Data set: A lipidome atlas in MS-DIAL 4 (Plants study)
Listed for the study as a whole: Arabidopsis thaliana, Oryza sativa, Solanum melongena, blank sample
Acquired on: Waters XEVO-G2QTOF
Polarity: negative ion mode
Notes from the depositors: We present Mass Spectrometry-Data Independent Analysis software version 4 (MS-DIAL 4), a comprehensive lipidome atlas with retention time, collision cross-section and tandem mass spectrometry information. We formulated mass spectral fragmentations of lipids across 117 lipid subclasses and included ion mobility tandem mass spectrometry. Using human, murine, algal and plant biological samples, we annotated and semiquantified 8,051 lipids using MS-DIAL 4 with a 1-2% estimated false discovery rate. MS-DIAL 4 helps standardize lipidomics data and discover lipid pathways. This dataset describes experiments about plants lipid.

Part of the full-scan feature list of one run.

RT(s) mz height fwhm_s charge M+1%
146 142.884 3.2e2 6 - -
146 116.929 3.2e2 8 - -
146 759.390 6.7e2 3 - -
146 124.051 3.5e2 2 - -
146 659.421 2.6e2 2 - -
147 507.319 5.3e2 4 - -
147 195.812 5.5e2 10 - -
147 647.418 6.3e2 2 - -
147 760.402 3.1e2 3 - -
147 873.457 2.7e2 2 - -
148 101.934 6.5e2 12 - -
148 134.038 3.1e2 2 - -
148 221.841 5.1e2 3 - -
148 199.809 5.0e2 1 - -
148 638.430 3.2e2 3 - -
148 736.357 2.8e2 4 - -
148 124.053 2.6e2 2 - -
148 115.920 2.6e2 5 - -
148 261.895 4.1e2 2 - -
148 123.057 3.4e2 3 - -
149 322.719 2.6e2 5 - -
149 299.867 2.5e2 2 - -
149 758.461 2.5e2 3 - -
149 221.845 6.5e2 5 - -
149 197.810 4.6e2 6 - -
149 145.929 2.4e2 3 - -
149 669.455 2.4e2 2 - -
149 823.491 2.9e2 2 - -
149 693.449 2.6e2 5 - -
150 127.051 2.7e2 2 - -
150 454.135 5.5e2 4 - -
150 490.118 5.0e2 2 - -
150 123.054 3.0e2 2 - -
150 663.416 5.9e2 4 - -
150 375.278 5.2e2 2 - -
150 433.336 4.5e2 3 - -
150 313.239 4.0e2 3 - -
151 124.051 4.7e2 1 - -
151 142.881 2.4e2 2 - -
151 995.563 3.3e2 2 - -
